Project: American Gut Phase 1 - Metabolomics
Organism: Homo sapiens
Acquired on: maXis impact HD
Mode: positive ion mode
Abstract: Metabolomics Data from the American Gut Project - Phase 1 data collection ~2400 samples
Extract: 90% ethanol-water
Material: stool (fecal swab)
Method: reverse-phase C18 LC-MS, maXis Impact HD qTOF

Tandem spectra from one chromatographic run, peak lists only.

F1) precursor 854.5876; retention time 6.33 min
strong (>30%): 854.5887 291.2276
medium (5-30%): 177.1095 89.0600 247.2079 851.4727 133.0841 165.0891 292.2335 255.1525 838.5468 235.1358 851.5303 276.2295 852.4540 168.0914 794.4592 110.0684 742.1396 335.2572 469.8529 503.5485

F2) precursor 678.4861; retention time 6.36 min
strong (>30%): 678.4791
medium (5-30%): 89.0580 247.2053 661.4459 291.2345 662.4549 177.1105 87.0459 127.1454 85.0990 134.0871 209.1150 292.2352
weak (<5%): 149.0986 186.0816 193.1217 133.0881 675.8628 233.1615 252.1384 89.0366 335.2480

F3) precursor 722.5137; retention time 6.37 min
strong (>30%): 722.5044 665.3477
medium (5-30%): 605.3240 133.0838 121.0633 705.4789 720.4027 706.4884 89.0607 291.2281 161.1303 147.0799 543.3198 135.0775 121.1039 201.1593 426.2708 87.0470 425.2629 603.3419 175.1483 165.0899

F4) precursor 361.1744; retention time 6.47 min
strong (>30%): 361.1788
medium (5-30%): 343.1698 277.0063 137.1271 259.0622 280.2344 81.0711 167.0197 229.0313 359.0324

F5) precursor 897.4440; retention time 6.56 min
strong (>30%): 897.4507
medium (5-30%): 837.4272 777.4038 895.4579 658.3642 477.3004 537.3246 895.5016 478.3134 538.3076 838.4230 895.3464 558.5792 595.3661 169.0979 893.6696 133.1033 717.3970 836.4495 139.1130 395.3035 563.1296

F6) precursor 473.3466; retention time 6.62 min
strong (>30%): 473.3450
medium (5-30%): 419.2370 117.0910 457.8149 420.2466 355.1359
weak (<5%): 293.2416 470.9742 127.0868 129.0722 323.0912 357.2317 364.1931 118.9709 278.2193 232.2033 467.2315 175.1332 233.2250 363.1698 127.0381 134.1030

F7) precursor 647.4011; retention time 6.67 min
strong (>30%): 647.3981
medium (5-30%): 161.1329 644.4658 213.1702 407.3120 173.1319 177.1153 644.7509 229.2133 357.2152 626.8613 86.1038 307.1518 460.2539 228.2000 285.2537 448.8825 483.3184 163.1191 175.1503 244.0900 345.2824

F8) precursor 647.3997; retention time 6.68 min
strong (>30%): 647.3997
medium (5-30%): 644.0280 135.1180 227.2032 644.4596 89.0591 645.4105 531.2958 369.8829 188.1035 87.0418 289.0644 133.0854 119.0836 286.2538 509.5159
weak (<5%): 130.9886 197.2262 339.2112 380.2647 409.1790 611.3115

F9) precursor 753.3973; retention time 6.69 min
strong (>30%): 753.4084
medium (5-30%): 751.4357 513.3188 573.3486 749.4687 751.5228 750.3680 305.8710 453.2867 739.0623 633.3337 366.8988 291.2308 514.3192 244.1391 633.3883 748.3683 693.3813 102.0699 185.1329 667.4249 750.4716

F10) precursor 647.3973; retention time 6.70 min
strong (>30%): 647.3922
medium (5-30%): 525.3468 405.2952 645.4074 285.2253 227.2038 339.9656 145.0562 552.3260 109.1014 585.3458 115.0522 478.2976 591.3313 133.0853 213.1684 283.2069 281.1375 358.1878 390.9747 644.0237 322.2516

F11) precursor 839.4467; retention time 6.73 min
strong (>30%): 839.4367 837.4637
medium (5-30%): 719.4008 779.4160 659.3986 717.4207 247.2042 539.3337 724.8210 229.1984 185.0322 83.0485 156.1023 439.2939 837.5687 89.0583 541.3483 657.3939 269.0461 273.2259 589.5391 643.4415

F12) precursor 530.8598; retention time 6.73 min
strong (>30%): 529.2980
medium (5-30%): 529.3405 458.2656 457.2775 193.0639 528.2616 256.2407 80.0560 353.2519 465.2854 243.1505 303.1011 169.0845 232.2113 528.3144 117.0874 248.1916 277.2406 211.2014 103.0392 341.8378 231.1610

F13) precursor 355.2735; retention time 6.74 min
strong (>30%): 313.2913 331.2983 117.0714 149.1001 153.0873 235.1627 353.2311 95.0203 127.0900 277.8510
medium (5-30%): 221.9880 266.9907 257.8152 279.2940

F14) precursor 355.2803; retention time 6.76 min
strong (>30%): 355.2806
medium (5-30%): 95.0160 331.2969 313.2882 339.2560 165.1546 149.1326 117.0699 233.1793 131.0851 93.0397 145.1012 194.0417 227.1305 332.3088 155.1673 265.0910 352.3224
weak (<5%): 147.0812 107.0495 141.0883 283.1772

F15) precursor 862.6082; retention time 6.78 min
strong (>30%): 255.2307 862.6097
medium (5-30%): 133.0862 256.2350
weak (<5%): 846.5851 387.2953 89.0574 845.5583 475.8049 314.2869 362.2937 201.1410 777.6056 732.4336 141.1617 820.9671 159.1010 183.1137 772.3442 123.0774 140.0721 293.2238

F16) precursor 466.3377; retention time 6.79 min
strong (>30%): 227.2014
medium (5-30%): 255.2320 466.3361 228.2021
weak (<5%): 256.2347 449.3014 253.2130 188.1086 229.2127 254.1419 448.3391 343.1927 133.0840 137.1380 431.3892 227.1290 330.7202 333.1893 221.1357 283.1726 285.2233 316.1021

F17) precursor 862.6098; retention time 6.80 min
strong (>30%): 255.2309 862.6091
medium (5-30%): 256.2353 177.1149 133.0865 257.2398 89.0631
weak (<5%): 299.2553 859.5901 134.0918 847.5857 113.0587 664.9454 374.1545 259.2004 732.3931 195.1113 212.2071 221.1426 239.1396 859.4045 436.0805

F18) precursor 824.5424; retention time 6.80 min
strong (>30%): 824.5394
medium (5-30%): 257.2359 820.5967 821.5531
weak (<5%): 822.0317 103.0685 155.1006 595.3248 643.3582 256.2321 703.3766 311.6837 255.2314 430.2815 804.6291 823.0161 463.3159 87.0428 247.2016 803.9989 183.1166 105.0678

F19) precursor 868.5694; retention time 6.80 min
strong (>30%): 868.5662
medium (5-30%): 864.6185 255.2368 866.5728 256.2328 840.4089 133.0826 379.1936 848.4392 79.0538 257.2434 87.0514 133.0434 788.3975 394.2654 318.2145 146.0921 185.1299 414.8419 571.3201 695.9174 751.7807

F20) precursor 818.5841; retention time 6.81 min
strong (>30%): 255.2324 818.5880
medium (5-30%): 256.2377 177.1134 133.0871 801.5677 802.5547
weak (<5%): 89.0606 131.0692 803.5781 211.2040 674.1291 458.3574 259.1313 815.4688 817.0410 365.3677 343.1766 398.2598 453.2365 791.1094 811.9144

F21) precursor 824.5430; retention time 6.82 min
strong (>30%): 824.5440
medium (5-30%): 255.2324 256.2334
weak (<5%): 821.5976 221.1436 822.6186 378.1627 820.5781 761.0145 822.9021 817.0030 82.0707 164.1296 173.1337 261.2348 262.2535 462.2344 520.2920 762.9310 479.0775 724.0323 803.5645

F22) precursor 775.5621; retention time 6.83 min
strong (>30%): 255.2313
medium (5-30%): 775.5621 256.2349 133.0861 757.5255
weak (<5%): 758.5278 177.1123 89.0604 257.2390 551.3029 772.5719 87.0442 221.1396 772.6089 219.1372 672.5382 309.1890 124.0812

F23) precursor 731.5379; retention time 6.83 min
strong (>30%): 255.2320
medium (5-30%): 256.2360 731.5342 133.0866 713.5063
weak (<5%): 89.0604 177.1111 714.5118 257.2334 299.2552 131.0712 87.0444

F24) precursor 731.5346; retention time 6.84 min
strong (>30%): 255.2311 731.5342
medium (5-30%): 256.2354 713.5052 133.0853 89.0595
weak (<5%): 177.1117 714.5099 257.2315 431.3174

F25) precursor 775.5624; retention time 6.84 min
strong (>30%): 255.2311
medium (5-30%): 775.5644 256.2356 89.0604 133.0876
weak (<5%): 177.1122 757.5336 758.5447 257.2359 309.1975 210.2173 87.0423 330.8442 247.2072 740.4894 766.1326 502.5434

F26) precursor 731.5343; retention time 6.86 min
strong (>30%): 255.2317
medium (5-30%): 256.2348 731.5356 133.0844 89.0601
weak (<5%): 713.5120 257.2373 177.1142 714.5113 255.1208 90.0640

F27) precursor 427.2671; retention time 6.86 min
strong (>30%): 427.2683
medium (5-30%): 165.0900 151.1460 300.2008 357.2285 255.2234 218.1936 250.9003
weak (<5%): 153.0826 340.1636 179.9953

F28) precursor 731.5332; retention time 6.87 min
strong (>30%): 255.2312
medium (5-30%): 731.5354 256.2373 133.0862 713.5107
weak (<5%): 257.2428 89.0620 177.1127 714.5032 387.3131 547.3459 728.5117 106.9707 221.1317 299.2498 689.1392 611.3688 202.7728 368.3334 715.5155

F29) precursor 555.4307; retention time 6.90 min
strong (>30%): 255.2322
medium (5-30%): 256.2342 537.4034 555.4330
weak (<5%): 133.0828 177.1107 538.3953 257.2370 89.0602 227.2090 327.1933 221.1357 494.3163

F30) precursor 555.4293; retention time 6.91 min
strong (>30%): 255.2316
medium (5-30%): 256.2340 537.3972 555.4299 538.3989
weak (<5%): 89.0612 133.0865 257.2368 177.1079 493.3098 387.3120 227.1966

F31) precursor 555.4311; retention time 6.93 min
strong (>30%): 255.2313
medium (5-30%): 537.4003 256.2357 555.4304 538.4035
weak (<5%): 133.0877 89.0596 553.3381 539.4065 177.1091 134.0892

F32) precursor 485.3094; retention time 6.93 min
strong (>30%): 485.3113
medium (5-30%): 228.2044 132.1008 115.0805 155.1083 133.0851 466.3874 482.2760 323.2545 89.0598 367.9046 253.1460 264.1200 223.0582 301.1825 315.1733 254.1456 453.3624 227.2011 284.1743 482.0930 465.3582

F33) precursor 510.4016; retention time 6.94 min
strong (>30%): 255.2307
medium (5-30%): 256.2361 493.3774 510.3957 494.3771
weak (<5%): 177.1117 142.0249 507.2852 133.0862 89.0580 283.1731 227.1916 257.2371 508.5742 101.0583 255.1817 191.9728 147.1223 508.2970 493.3174 137.1091 163.1488

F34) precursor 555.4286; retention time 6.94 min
strong (>30%): 255.2318
medium (5-30%): 537.4022 256.2343
weak (<5%): 555.4289 538.4049 177.1123 89.0618 553.3405 133.0904 257.2398 253.2156 134.0895

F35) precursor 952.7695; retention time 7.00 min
strong (>30%): 283.2635 952.7686
medium (5-30%): 284.2652 101.0604 283.2245 950.5416 90.0629 169.1022
weak (<5%): 648.8984 507.2874 714.3557 133.0813 177.1115 246.2384 149.0971 327.2880 366.2239 615.2899 892.5207 312.2913 581.3200 757.4260

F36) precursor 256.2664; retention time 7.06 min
strong (>30%): 256.2637
medium (5-30%): 88.0760
weak (<5%): 86.0605 135.1115 188.0675 197.0402 187.9992

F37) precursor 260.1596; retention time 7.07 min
strong (>30%): 175.0612
medium (5-30%): 176.0656 172.0728 158.1608 174.0506 188.0727

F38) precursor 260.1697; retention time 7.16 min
strong (>30%): 175.0629 231.0396 130.0671
medium (5-30%): 241.2704 168.0824

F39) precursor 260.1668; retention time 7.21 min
strong (>30%): 260.1669
medium (5-30%): 175.0598 130.9999 139.0717 188.0721 243.9148 258.2776

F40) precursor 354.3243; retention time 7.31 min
strong (>30%): 331.3041 313.2897
medium (5-30%): 147.0822 77.0049 95.0174 97.1025 314.2891 332.3038 117.0723 93.0278 352.2784 332.9459 135.1166 143.0929 85.0989 121.0682 120.0793 290.2608 349.3045 271.2600 331.1915 287.9416

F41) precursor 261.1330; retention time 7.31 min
strong (>30%): 175.0621 261.1351
medium (5-30%): 188.0693 189.0731 187.0513 176.0614 146.0620

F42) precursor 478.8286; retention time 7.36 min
strong (>30%): 283.2644
medium (5-30%): 318.9888 326.1606 282.2824 420.2373 459.2891 98.9790 323.2565 242.8107 339.2912 400.4635 329.2104 477.3211 402.1846
weak (<5%): 363.1308 213.1411

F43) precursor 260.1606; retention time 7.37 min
strong (>30%): 260.1638
medium (5-30%): 175.0626
weak (<5%): 204.9921 216.0442 246.0493 258.2839 229.1302

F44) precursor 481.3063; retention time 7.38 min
strong (>30%): 481.3100 283.2586
medium (5-30%): 284.2603 215.1319 394.1522 133.0830 90.0665 98.9833 93.0676 103.0346 165.9260 89.0591 329.2362 240.2319 309.2231 371.6508 125.1144 274.8941 285.1818 199.1711 80.9463 183.2095

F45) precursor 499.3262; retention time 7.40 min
strong (>30%): 499.3217 283.2623
medium (5-30%): 254.1369 223.1694 496.5738 184.0710 189.0878 384.2003 496.3017 277.1733 176.1507 497.2290 87.0464 286.1712 97.0987 122.0132 331.2771 213.1054 417.3871 455.1477 437.2125

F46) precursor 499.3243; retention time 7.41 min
strong (>30%): 499.3248
medium (5-30%): 203.9292 497.3438 203.1099 465.3812 458.3446 199.1768 310.3235 264.9331 284.7829 481.2665 289.1582 375.2383 171.0174 251.0805 143.0989 356.0896 135.1160 155.1444 494.1906 497.2241 284.2534

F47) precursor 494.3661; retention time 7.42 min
strong (>30%): 255.2307
medium (5-30%): 233.0335 254.2948 165.0618 116.9929 163.1114 448.7711 457.3145 173.1404 469.3918 145.0923 161.0497 243.1538 449.3647 306.2539 203.0772 458.7005 171.1316 213.2163 256.2345 492.2923 384.8392

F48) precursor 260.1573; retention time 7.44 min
strong (>30%): 260.1601
medium (5-30%): 175.0615 146.0575 188.0634 173.9299 192.0825 231.0402 190.0402 147.0657 205.1000 176.1526

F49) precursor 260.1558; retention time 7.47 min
strong (>30%): 220.8934 175.0672 188.0699 176.0648 143.0794 183.0579 202.8665

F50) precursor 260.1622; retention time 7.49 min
strong (>30%): 260.1652
medium (5-30%): 175.0598 188.0756 202.0833 232.1423 133.0488
weak (<5%): 186.0520

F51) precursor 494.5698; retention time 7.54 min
strong (>30%): 494.5684
medium (5-30%): 429.2522 189.9354 283.2583 457.3476 403.2683 305.3253 255.3125 162.9752 135.0042 119.0845 98.9820 435.3547
weak (<5%): 313.3052 491.5649 95.0858 479.3866

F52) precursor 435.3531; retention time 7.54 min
strong (>30%): 98.9839
medium (5-30%): 116.9945 267.1685 227.1264 260.0205 375.2127 412.0825 249.0659
weak (<5%): 80.9536 199.1120 433.4039 283.2566

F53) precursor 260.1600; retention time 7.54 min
strong (>30%): 175.0640 146.0620 188.0669 229.0498 118.0629 212.1643 189.0724 136.1182 227.1954
medium (5-30%): 145.0502 236.8789 179.8253 230.1344 246.0566

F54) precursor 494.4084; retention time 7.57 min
strong (>30%): 283.2631 477.3762
medium (5-30%): 284.2635 478.3859 133.0890 109.0994 242.2848 320.1885 127.8432 448.1602 213.0130 350.7667 449.2046 139.9788 492.5423 83.0470 323.1787 475.8324 203.1269 474.2001

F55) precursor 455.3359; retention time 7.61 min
strong (>30%): 455.3347
medium (5-30%): 299.3169 294.2957 138.1044 285.2270 314.2703 453.3141 91.0779 200.2366 452.5144
weak (<5%): 195.0916 302.8282 286.1799 352.8417 431.1404

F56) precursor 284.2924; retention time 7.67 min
strong (>30%): 284.2937
medium (5-30%): 102.0953 154.1661 212.8918 111.1166 142.1293 193.1896 265.2558
weak (<5%): 242.2841

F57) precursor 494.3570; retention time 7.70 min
strong (>30%): 117.0926 155.0995 91.0166 210.1205 157.1160 492.0158 408.9065 492.3799 322.7378 463.4083 242.2857 479.4632 175.1449 251.1831 140.8939 370.7980 371.2156 465.3609 340.8102 481.2473
medium (5-30%): 165.0937 175.1201

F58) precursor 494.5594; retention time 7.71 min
strong (>30%): 494.5632
medium (5-30%): 98.9841 166.0897 435.3380 433.4372 188.0397 199.1217 475.3037 271.1488 157.1233 187.0307 251.0616 176.1345 97.0903 225.1109 364.1307 221.1204 313.3065 364.1875 457.3988 412.8700

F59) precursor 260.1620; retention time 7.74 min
strong (>30%): 260.1639
medium (5-30%): 188.0708 175.0618 229.1386
weak (<5%): 239.8849 176.0641 203.0365 147.0764 231.0239 258.1470 204.8818 241.2690

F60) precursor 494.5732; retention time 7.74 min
strong (>30%): 494.5699
medium (5-30%): 485.3389 176.1101 233.1794 98.9838 151.0377 431.3439 200.8656
weak (<5%): 381.3211
